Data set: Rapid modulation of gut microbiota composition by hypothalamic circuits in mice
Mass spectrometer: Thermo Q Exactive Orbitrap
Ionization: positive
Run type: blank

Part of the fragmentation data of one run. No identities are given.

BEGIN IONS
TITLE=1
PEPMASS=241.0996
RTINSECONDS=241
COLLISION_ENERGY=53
128.0158 100
127.0126 97
241.0999 67
71.9294 47
210.0585 24
182.0631 23
200.2376 18
148.9772 17
176.9590 16
130.9665 15
90.0421 15
199.9761 12
92.0017 10
223.0888 9
72.9372 9
105.8583 9
55.9349 8
83.9372 7
END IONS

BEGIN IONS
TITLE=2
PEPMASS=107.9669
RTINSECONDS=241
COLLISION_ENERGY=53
92.0015 100
95.5861 89
99.6065 86
98.2566 83
87.9209 81
62.6818 79
81.4293 79
END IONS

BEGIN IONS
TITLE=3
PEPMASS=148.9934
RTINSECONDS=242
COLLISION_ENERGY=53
92.0018 100
108.2621 83
57.1146 70
73.7258 70
57.2034 64
END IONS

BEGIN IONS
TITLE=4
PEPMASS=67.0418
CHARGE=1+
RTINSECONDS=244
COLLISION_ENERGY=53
58.0582 100
END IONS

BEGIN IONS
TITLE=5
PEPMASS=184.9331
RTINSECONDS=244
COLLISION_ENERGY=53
69.2608 100
162.8961 98
52.9030 87
144.5441 86
122.6511 85
57.0906 79
65.0204 76
END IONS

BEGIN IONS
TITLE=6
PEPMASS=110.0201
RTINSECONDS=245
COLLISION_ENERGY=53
92.0016 100
57.1331 66
72.7144 65
64.2055 56
75.0761 53
55.2507 52
59.1442 49
END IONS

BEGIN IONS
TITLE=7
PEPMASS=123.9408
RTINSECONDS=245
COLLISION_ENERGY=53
83.0605 100
65.0940 89
END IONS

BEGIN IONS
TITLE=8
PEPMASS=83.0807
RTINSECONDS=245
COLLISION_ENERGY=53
74.0963 100
52.7420 79
62.3204 70
56.3282 65
68.7954 64
END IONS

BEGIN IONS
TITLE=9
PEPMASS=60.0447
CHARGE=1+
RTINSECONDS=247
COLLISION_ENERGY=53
60.0811 100
60.0447 83
END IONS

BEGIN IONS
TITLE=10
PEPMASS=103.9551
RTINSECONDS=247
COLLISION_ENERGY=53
60.0811 100
58.0654 34
92.0034 33
END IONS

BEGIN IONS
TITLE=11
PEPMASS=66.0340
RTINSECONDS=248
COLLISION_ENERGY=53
66.0341 100
65.4012 5
END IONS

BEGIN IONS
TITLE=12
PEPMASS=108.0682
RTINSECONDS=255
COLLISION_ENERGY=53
67.0417 100
99.2639 79
66.5097 69
END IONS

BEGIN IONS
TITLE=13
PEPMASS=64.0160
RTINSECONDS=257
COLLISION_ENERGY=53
64.0184 100
56.2730 63
END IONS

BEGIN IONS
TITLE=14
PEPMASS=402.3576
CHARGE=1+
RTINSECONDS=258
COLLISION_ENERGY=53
402.3589 100
283.2622 66
92.0014 50
57.0702 30
286.8391 14
87.9771 13
198.9987 13
END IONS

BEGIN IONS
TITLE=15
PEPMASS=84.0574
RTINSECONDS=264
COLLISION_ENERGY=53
56.0499 100
59.5275 99
64.3046 93
52.0867 93
51.5315 81
57.7748 78
57.6089 77
END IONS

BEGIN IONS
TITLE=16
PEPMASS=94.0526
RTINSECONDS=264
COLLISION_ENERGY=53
52.0188 100
65.1764 81
END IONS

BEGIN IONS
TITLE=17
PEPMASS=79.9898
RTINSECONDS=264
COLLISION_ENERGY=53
80.0496 100
78.8446 33
END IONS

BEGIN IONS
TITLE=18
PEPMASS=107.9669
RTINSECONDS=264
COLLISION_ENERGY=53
93.0573 100
55.9779 98
82.0013 96
76.9899 80
END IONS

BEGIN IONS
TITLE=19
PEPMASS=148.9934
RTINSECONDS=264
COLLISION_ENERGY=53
133.8748 100
67.9722 97
56.6226 91
50.6941 90
55.2274 74
END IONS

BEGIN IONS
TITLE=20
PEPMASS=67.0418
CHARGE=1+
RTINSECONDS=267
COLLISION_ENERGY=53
57.4000 100
55.9083 98
57.4549 95
50.8784 91
END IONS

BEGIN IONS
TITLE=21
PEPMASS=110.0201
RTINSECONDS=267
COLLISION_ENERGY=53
92.0022 100
66.0610 66
69.0449 66
67.0089 59
END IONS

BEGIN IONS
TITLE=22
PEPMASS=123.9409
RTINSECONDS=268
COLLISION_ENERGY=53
92.0040 100
58.0190 65
86.9246 63
79.0546 63
END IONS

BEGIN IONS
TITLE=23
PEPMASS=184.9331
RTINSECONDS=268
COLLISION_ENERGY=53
52.6483 100
148.3481 99
END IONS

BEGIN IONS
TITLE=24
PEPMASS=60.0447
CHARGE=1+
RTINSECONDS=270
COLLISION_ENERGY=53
60.0448 100
51.1925 4
END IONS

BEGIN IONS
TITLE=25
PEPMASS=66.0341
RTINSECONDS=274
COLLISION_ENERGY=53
66.0341 100
62.8919 5
50.2104 5
END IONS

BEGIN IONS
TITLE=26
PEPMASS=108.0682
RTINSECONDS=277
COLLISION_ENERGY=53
96.1192 100
96.9144 89
55.0024 82
89.0970 78
END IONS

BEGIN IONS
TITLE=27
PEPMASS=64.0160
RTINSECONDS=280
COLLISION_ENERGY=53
64.0186 100
61.1555 80
END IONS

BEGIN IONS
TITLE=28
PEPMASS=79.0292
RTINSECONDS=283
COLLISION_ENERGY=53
52.0187 100
79.0292 9
END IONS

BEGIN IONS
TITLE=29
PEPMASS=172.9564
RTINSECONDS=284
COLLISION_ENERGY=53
92.0011 100
65.0423 71
113.9254 71
79.9271 64
END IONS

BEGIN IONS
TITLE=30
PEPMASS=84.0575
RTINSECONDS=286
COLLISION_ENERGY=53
56.0497 100
END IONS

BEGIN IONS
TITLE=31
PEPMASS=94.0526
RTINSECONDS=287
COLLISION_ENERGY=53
94.0529 100
52.0187 94
92.0012 81
END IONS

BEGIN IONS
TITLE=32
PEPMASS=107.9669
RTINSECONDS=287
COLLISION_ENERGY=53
56.0667 100
93.0576 93
54.9864 80
END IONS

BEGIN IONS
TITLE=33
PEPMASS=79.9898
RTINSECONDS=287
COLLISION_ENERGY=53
56.9241 100
53.4099 96
56.6959 86
END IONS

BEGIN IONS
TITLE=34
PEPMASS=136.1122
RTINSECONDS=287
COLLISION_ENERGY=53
136.1123 100
119.0355 12
67.0546 9
92.0019 7
END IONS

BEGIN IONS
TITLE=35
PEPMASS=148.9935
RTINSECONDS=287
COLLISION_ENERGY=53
92.0041 100
107.0687 67
86.5158 65
113.1463 62
57.7545 59
142.3509 59
72.8533 57
57.3163 53
END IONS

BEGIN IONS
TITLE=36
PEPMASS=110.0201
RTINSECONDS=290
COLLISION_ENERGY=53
56.4149 100
52.6316 98
50.7670 84
END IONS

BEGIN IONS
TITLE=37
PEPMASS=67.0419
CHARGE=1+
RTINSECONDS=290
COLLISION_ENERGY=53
55.4069 100
62.3476 90
54.0471 80
64.0648 79
END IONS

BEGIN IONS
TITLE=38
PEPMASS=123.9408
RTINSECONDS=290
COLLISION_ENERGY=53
92.0034 100
END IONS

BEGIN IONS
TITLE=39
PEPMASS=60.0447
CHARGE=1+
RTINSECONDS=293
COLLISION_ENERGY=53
60.0448 100
52.9375 2
57.8293 2
END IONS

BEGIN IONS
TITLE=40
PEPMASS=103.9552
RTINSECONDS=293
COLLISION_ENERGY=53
60.0811 100
51.5677 47
68.0487 44
70.1505 40
END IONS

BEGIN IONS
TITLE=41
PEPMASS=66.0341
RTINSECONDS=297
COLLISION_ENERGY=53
66.0341 100
64.0234 7
63.4806 6
56.9281 5
62.5220 5
END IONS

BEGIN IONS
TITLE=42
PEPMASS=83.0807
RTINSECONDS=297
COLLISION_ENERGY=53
74.0966 100
56.0500 70
74.0603 52
END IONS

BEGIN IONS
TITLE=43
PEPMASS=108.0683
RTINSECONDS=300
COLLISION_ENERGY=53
67.0420 100
77.9534 87
51.9696 86
END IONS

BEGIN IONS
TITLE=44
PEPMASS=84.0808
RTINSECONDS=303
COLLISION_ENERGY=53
56.0499 100
84.0809 89
END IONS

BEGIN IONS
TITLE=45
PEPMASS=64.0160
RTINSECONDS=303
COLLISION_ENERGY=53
64.0187 100
51.5119 60
52.5514 52
END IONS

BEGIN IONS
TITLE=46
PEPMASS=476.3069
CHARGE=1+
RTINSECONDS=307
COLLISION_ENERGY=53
476.3056 100
459.2802 85
89.0601 42
92.0014 21
147.9925 17
229.8304 16
111.1445 15
286.0450 14
END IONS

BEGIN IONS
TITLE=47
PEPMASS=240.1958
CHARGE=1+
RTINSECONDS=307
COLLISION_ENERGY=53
58.0654 100
92.0022 88
240.1956 69
83.0495 54
55.0546 43
172.8230 34
55.8921 29
END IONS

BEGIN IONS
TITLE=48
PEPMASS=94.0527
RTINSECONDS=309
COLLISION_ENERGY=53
52.0186 100
94.0534 80
63.9345 75
65.0803 68
END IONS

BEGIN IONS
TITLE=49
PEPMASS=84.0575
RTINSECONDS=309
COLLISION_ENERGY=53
56.0499 100
END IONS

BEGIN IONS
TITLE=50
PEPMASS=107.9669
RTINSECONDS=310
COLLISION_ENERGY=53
92.0026 100
67.0418 76
58.0844 63
54.0677 56
62.9700 45
END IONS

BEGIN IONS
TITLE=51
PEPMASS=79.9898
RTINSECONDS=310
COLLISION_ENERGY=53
78.0133 100
END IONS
